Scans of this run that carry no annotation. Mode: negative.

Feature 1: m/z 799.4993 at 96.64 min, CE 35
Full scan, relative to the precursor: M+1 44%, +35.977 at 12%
267.2795[2];
311.3213[4];
345.1719[3];
413.3233[54];
414.3264[13];
431.3069[28];
432.3746[8];
469.8190[2];
487.4218[100];
488.4761[40];
505.3724[99];
506.4576[40];
707.6601[7];
708.6061[3];
725.6509[7];
726.5623[10]

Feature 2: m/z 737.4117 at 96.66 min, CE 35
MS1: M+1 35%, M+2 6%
277.3298[8];
509.1366[3];
607.1442[6];
691.2378[100]

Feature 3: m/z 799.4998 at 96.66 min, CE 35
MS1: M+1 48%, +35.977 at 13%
267.1477[3];
311.3609[4];
345.3111[3];
413.3373[38];
431.3957[34];
487.3492[98];
505.3477[100];
725.6074[7]

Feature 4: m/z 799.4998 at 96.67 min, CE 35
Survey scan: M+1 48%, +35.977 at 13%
311.2051[7];
413.3766[38];
414.4279[13];
431.2950[25];
432.4059[7];
487.3845[100];
488.4675[22];
505.3785[99];
506.3708[33];
666.1558[2];
725.6583[8];
726.6938[2];
781.6677[2]

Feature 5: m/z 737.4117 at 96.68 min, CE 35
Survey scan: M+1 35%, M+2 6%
278.2772[3];
608.3895[5];
653.9699[2];
692.2556[100];
692.9509[2];
719.8824[5]

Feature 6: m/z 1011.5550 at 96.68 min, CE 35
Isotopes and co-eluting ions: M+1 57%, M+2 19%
325.3535[16];
713.3085[13];
795.3363[10];
796.4718[19];
810.2950[15];
894.0875[36];
908.9719[13];
924.7441[90];
965.1365[24];
967.2850[6];
975.4958[14];
993.6387[100]

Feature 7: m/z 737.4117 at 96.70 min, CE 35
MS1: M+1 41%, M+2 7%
277.2343[4];
278.1471[5];
608.0817[7];
691.7003[17];
692.3300[100];
693.9916[5];
720.1266[4]

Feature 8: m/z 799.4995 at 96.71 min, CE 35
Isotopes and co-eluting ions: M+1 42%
285.3451[3];
311.1791[5];
345.4037[2];
413.3572[49];
414.3616[21];
431.3047[36];
432.3708[17];
487.3794[98];
488.3618[40];
505.3752[100];
506.3240[43];
707.6498[3];
725.5906[10];
726.4836[4]

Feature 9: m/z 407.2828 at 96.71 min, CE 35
343.2831[5];
389.3230[100]

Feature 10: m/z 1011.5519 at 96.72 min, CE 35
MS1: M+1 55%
427.4205[24];
549.4225[26];
551.0528[100];
571.6124[41];
577.4365[17];
667.6130[18];
681.8265[83];
705.1457[61];
741.3936[56];
752.6029[94];
768.9165[19];
771.3536[29];
788.5876[28];
805.2837[22];
827.5658[48];
871.1361[66];
916.7653[61];
926.2954[16];
927.0342[50];
933.5154[15];
964.7628[33];
966.6262[45]

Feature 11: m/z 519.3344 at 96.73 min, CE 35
265.2072[10];
266.1281[2];
369.4279[2];
371.3293[3];
397.3508[3];
413.4418[11];
431.4240[3];
439.4730[11];
441.3621[5];
457.4598[100];
463.4243[3];
465.4471[6];
475.5688[35];
476.4743[8];
501.3986[44];
502.5357[17];
503.4652[14];
504.5405[6]

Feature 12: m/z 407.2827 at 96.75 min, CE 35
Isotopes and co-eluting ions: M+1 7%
343.3602[5];
389.3066[100]

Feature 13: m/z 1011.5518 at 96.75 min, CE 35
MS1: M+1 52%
372.2319[14];
472.2289[26];
545.7238[23];
710.7096[35];
733.8667[25];
755.4023[71];
795.4344[26];
803.8812[43];
858.8199[14];
893.7681[41];
905.5341[52];
930.9885[38];
938.8585[41];
949.8627[100];
967.9143[60];
974.2747[21];
975.3972[79];
993.4885[55];
994.2393[68]

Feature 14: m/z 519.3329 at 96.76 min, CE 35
265.0850[5];
371.1634[5];
431.4363[3];
441.5105[3];
457.5340[100];
475.4787[48];
476.4859[5];
501.4187[56];
502.4263[15];
503.4998[16];
504.5235[3]

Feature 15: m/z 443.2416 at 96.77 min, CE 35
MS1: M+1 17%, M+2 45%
159.9891[4];
179.1495[4];
184.8571[3];
188.8666[3];
201.1528[5];
218.9025[3];
250.3018[8];
275.3442[5];
292.9618[18];
313.2240[13];
321.0405[3];
331.3978[6];
339.3907[20];
345.4251[11];
349.2762[6];
353.4164[18];
355.1291[12];
359.1734[7];
367.3928[3];
370.9069[3];
374.1337[3];
375.1138[3];
383.4413[5];
385.3603[3];
387.3820[100];
388.1435[3];
389.4061[14];
396.8365[21];
397.4764[3];
399.2895[80];
407.3276[38];
411.2141[17];
425.3741[45];
426.0970[5];
427.4568[10];
435.1485[6]

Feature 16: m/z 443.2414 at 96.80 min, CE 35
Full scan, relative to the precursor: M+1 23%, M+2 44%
134.9652[7];
164.9383[3];
171.2136[3];
186.8936[3];
214.9697[3];
230.8956[2];
235.2676[2];
249.2567[6];
269.1086[8];
271.0730[5];
277.1779[5];
284.1287[7];
293.0439[13];
297.3516[2];
324.0221[6];
327.2798[18];
337.3956[14];
343.2640[7];
351.2655[14];
354.8945[2];
359.1989[4];
369.1302[2];
375.1446[3];
381.3419[12];
382.1803[6];
383.3894[4];
387.2559[100];
389.2851[31];
397.4642[23];
399.4453[68];
407.2945[21];
424.3719[6];
425.3585[53];
427.3064[12]

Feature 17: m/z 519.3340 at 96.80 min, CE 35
265.1706[5];
413.4007[17];
431.5209[4];
439.3738[14];
441.3913[7];
457.4775[100];
463.3823[9];
465.4128[3];
473.1796[3];
475.4433[37];
476.4880[10];
501.4645[75];
502.4437[13];
503.4654[21];
504.4482[9]

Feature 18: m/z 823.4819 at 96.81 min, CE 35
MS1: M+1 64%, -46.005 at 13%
268.8961[8];
277.2576[4];
311.2104[5];
319.0761[2];
363.3175[6];
443.1526[4];
476.2355[2];
493.1589[5];
539.0093[7];
568.1974[4];
576.3989[3];
617.2671[2];
619.7395[8];
627.4503[7];
654.4798[2];
656.1663[4];
696.4929[4];
761.3126[4];
763.5148[100];
777.2065[5];
786.3852[10];
787.4551[6];
791.4330[5];
805.1381[11];
805.9274[11]

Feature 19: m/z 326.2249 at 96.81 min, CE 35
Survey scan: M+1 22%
107.9211[3];
134.9600[100];
136.1067[61];
148.1636[3];
161.0353[2];
172.1345[2];
174.0907[29];
175.0969[30];
176.0853[13];
184.9652[10];
186.0841[3];
189.0929[32];
190.1530[24];
199.9946[2];
203.1969[6];
204.1330[4];
214.9579[6];
226.9720[4];
229.0569[3];
239.2913[4];
243.1419[20];
253.0178[6];
257.3042[21];
258.2682[40];
265.0587[15];
266.2809[5];
267.1761[2];
268.1545[3];
270.9853[3];
273.2977[2];
281.3106[7];
283.1979[11];
284.7890[3];
291.2560[4];
311.2591[6]

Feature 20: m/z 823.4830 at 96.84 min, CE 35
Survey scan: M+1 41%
431.1993[3];
477.3644[4];
479.2879[6];
480.5538[5];
485.1744[9];
525.1795[3];
527.6166[5];
547.8384[8];
565.0276[2];
569.4972[6];
572.1247[5];
579.6742[5];
583.0766[5];
585.5349[5];
609.3233[4];
729.0850[9];
749.8658[2];
751.6453[3];
762.8953[7];
763.5822[100];
776.9034[14];
784.9245[15];
785.5916[9];
786.8127[9];
787.6176[21];
805.0016[28];
811.7169[6]

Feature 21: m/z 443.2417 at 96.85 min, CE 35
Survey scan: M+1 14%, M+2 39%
131.1207[3];
134.9386[4];
145.1523[8];
145.8703[3];
153.0053[3];
171.1894[6];
183.1165[10];
193.1188[6];
197.2018[8];
235.1552[9];
253.1439[6];
255.2040[6];
269.2687[4];
287.1162[10];
293.1207[25];
304.9965[4];
323.1896[5];
353.4299[43];
355.3454[7];
365.3049[4];
371.3743[30];
382.2441[11];
383.3300[15];
385.4159[4];
387.3980[100];
388.4758[11];
389.3590[38];
397.0746[15];
399.2574[57];
407.4586[18];
411.1610[6];
412.0953[3];
415.3615[24];
424.7872[35];
425.6570[34];
439.2592[10]

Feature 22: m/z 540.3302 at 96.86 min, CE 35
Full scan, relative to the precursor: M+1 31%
456.9005[3];
480.3997[100];
494.3526[9];
495.2448[3];
496.5052[4];
504.2183[3];
521.7599[3];
522.7750[8]

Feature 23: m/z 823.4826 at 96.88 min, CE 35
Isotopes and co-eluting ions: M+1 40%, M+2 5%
268.2822[3];
327.1350[3];
456.2139[4];
467.4858[6];
527.3658[6];
555.9548[3];
566.3867[7];
594.2608[4];
618.6581[2];
620.5198[7];
638.4310[3];
655.6931[2];
719.9045[7];
734.9106[3];
738.0191[17];
739.2675[9];
755.4079[5];
759.6218[4];
762.3635[31];
763.4382[100];
764.2935[8];
765.0800[4];
776.8589[5];
779.1204[10];
786.4986[21];
787.5298[26];
788.6172[4];
804.7971[16];
805.4844[22];
807.0498[8]

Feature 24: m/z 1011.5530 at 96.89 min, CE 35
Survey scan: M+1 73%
313.3620[13];
373.4470[7];
470.2091[10];
488.4723[32];
495.5292[7];
521.0257[58];
545.3667[15];
638.8873[7];
668.4104[12];
682.8042[8];
703.5683[21];
709.1208[35];
739.6355[8];
766.3966[12];
774.8408[14];
791.4546[14];
820.6287[19];
840.0381[31];
843.0623[75];
872.3750[8];
879.9388[6];
925.3704[39];
927.9036[36];
938.2695[16];
980.6108[100];
985.7832[9]

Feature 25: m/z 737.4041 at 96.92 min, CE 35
509.1095[5];
607.2120[12];
691.1972[100];
691.8951[2];
719.5820[3]

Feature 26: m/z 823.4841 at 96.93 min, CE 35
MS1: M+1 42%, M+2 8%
289.2971[6];
399.0582[12];
411.1038[3];
425.1385[10];
455.1564[6];
487.6562[11];
493.4629[40];
494.1928[35];
508.4545[9];
524.6672[13];
543.1799[7];
571.5673[18];
580.9503[8];
638.9111[11];
645.4556[7];
654.9185[6];
668.5449[4];
689.2277[18];
698.5097[10];
763.4965[74];
764.4554[100];
771.8365[8];
773.3134[5];
775.6619[3];
777.5714[81];
778.5928[27];
779.2592[25];
780.3207[25];
786.7857[60];
787.6768[21];
788.9437[34];
802.1621[22];
805.5330[44];
806.3743[58];
809.1334[21]

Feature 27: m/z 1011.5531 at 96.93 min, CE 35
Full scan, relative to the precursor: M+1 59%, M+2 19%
369.3656[12];
454.2481[41];
487.2252[9];
516.0626[30];
618.7987[38];
619.6713[78];
633.6840[27];
680.5992[35];
682.5755[100];
715.6486[25];
757.7202[10];
788.7334[10];
810.4591[65];
815.7076[30];
826.7327[14];
841.2916[61];
868.4315[21];
944.9537[71];
967.8081[52];
970.8159[16];
983.5776[33];
992.3425[30];
994.0946[97];
994.8979[16];
1006.8976[33]

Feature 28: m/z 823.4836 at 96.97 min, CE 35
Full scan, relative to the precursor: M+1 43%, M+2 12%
279.2062[2];
379.1838[3];
407.2509[17];
411.9653[6];
493.5601[4];
494.2671[2];
529.7038[5];
544.4108[24];
546.6275[16];
558.5197[14];
570.1642[10];
579.3949[4];
583.4133[4];
650.4879[3];
728.6534[16];
731.6341[5];
744.5917[4];
751.4294[8];
763.3566[46];
764.6479[100];
774.5175[5];
776.9219[6];
778.3685[7];
786.1391[17];
789.1163[5];
792.4354[9];
805.9505[62];
806.6210[7];
807.6315[3];
815.6395[19]

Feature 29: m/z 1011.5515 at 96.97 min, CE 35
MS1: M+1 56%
668.5685[16];
728.3009[34];
795.7601[37];
823.6935[23];
857.7180[23];
865.8247[71];
894.6096[60];
931.7904[20];
947.9723[100];
950.5381[79];
965.3505[15];
973.6311[24];
992.2125[21];
993.2744[11];
994.4878[68];
995.7644[27];
1005.9338[84]

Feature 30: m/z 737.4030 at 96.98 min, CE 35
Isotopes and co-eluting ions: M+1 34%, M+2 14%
237.1424[2];
449.5358[3];
508.8225[7];
607.0874[10];
650.7633[2];
691.2239[100];
696.6977[2];
718.5647[2];
719.6165[3]

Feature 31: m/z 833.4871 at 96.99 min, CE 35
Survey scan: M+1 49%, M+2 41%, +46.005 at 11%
357.1699[3];
415.0101[4];
455.8950[3];
499.1642[5];
503.6855[2];
507.2269[8];
512.5015[2];
537.7312[3];
539.3641[100];
540.4532[7];
576.3235[4];
577.2824[45];
578.2143[4];
583.3445[3];
597.5048[2];
611.3506[4];
623.8129[4];
644.3623[2];
667.2023[8];
681.8161[2];
686.3509[5];
695.5633[3];
721.5930[11];
722.9813[6];
723.6246[2];
735.5679[6];
736.4090[2];
749.4575[8];
753.6809[3];
763.7022[17];
764.5332[3];
786.5855[22];
787.7239[4];
797.7778[3];
803.7020[3];
815.6769[7]

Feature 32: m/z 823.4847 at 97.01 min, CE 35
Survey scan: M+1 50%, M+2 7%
365.2276[10];
409.7954[12];
509.5219[2];
511.6074[3];
534.3159[4];
543.2620[6];
555.7521[5];
569.4142[19];
570.3156[13];
584.6036[14];
623.5061[10];
652.4526[5];
720.2922[4];
723.8272[5];
736.5783[2];
749.9199[3];
755.4077[3];
763.5812[90];
764.4890[100];
772.8851[7];
778.3420[37];
779.7553[10];
787.4869[6];
788.4943[41];
805.4142[20];
807.3614[6]

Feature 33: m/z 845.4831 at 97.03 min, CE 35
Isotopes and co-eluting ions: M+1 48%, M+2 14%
536.6012[4];
553.6010[8];
554.6704[9];
682.5146[6];
699.5659[20];
700.5800[100];
701.6145[27]

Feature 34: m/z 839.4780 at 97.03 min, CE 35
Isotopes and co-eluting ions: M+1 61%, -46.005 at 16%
261.2990[8];
293.0796[3];
362.2973[17];
461.1553[3];
496.2476[7];
505.3255[5];
529.3021[7];
541.1802[5];
549.7922[7];
560.4664[18];
561.1792[15];
585.5632[9];
586.4142[8];
611.3829[2];
641.1191[5];
692.4359[12];
693.4532[6];
695.7745[26];
731.4359[13];
732.1082[3];
743.7839[6];
745.2120[7];
753.0621[6];
763.3942[7];
775.6349[4];
780.4814[11];
792.8836[100];
793.8204[59];
802.4643[6];
803.4210[18];
804.5874[20];
820.3924[12];
821.5845[43];
822.5759[4];
823.8491[23];
837.7603[25]

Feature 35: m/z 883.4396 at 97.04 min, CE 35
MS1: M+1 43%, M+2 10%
573.5731[3];
591.5881[8];
719.6266[18];
737.5454[100]

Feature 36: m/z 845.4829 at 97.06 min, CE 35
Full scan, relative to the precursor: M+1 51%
535.5049[5];
553.5174[17];
681.6122[8];
699.5354[100];
781.0411[5]

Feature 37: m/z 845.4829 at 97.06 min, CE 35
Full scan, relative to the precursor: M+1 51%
536.5844[3];
553.4738[8];
554.6385[12];
555.6818[5];
681.5746[2];
682.6094[7];
699.8024[40];
700.6186[100];
701.5914[22]

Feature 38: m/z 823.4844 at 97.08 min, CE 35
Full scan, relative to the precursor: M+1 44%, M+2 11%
370.6726[51];
486.1689[10];
494.3507[18];
495.4673[27];
503.6591[9];
514.8267[8];
545.3893[11];
581.7554[5];
585.4226[7];
596.3234[27];
603.6956[18];
633.6558[6];
644.9947[7];
655.5341[6];
657.6646[8];
663.5963[8];
693.6499[15];
705.4298[8];
722.5831[7];
737.6520[10];
741.2952[8];
749.6412[9];
750.7933[4];
751.8194[6];
757.5795[13];
764.6244[33];
765.6429[100];
767.5787[12];
771.7008[5];
778.4990[8];
780.2839[12];
781.6247[13];
787.7050[21];
790.4651[23];
807.5597[83]

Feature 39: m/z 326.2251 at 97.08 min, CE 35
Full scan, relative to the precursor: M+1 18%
106.8597[5];
130.8436[4];
134.9859[100];
161.9387[5];
174.0602[53];
183.0245[5];
185.0308[3];
189.0917[31];
200.1459[2];
227.2113[3];
242.1242[41];
257.2344[27];
262.3256[3];
271.2666[9];
281.7407[16];
282.8959[8];
298.2516[6];
298.9280[2];
307.3515[8];
308.2325[23];
311.3156[9]

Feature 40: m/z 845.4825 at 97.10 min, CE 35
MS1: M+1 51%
535.5223[6];
553.5269[16];
681.5462[6];
699.5388[100];
781.0715[3]

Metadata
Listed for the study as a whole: Petroselinum crispum, blank sample
Acquired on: LTQ-FT (Thermo Fisher Scientific)
Sample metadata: organism: Petroselinum crispum; treatment: cultivation shelf grown, 34S labeled; cultivar: Paramount; tissue: shoot
Project: LC-MS analysis of parsley
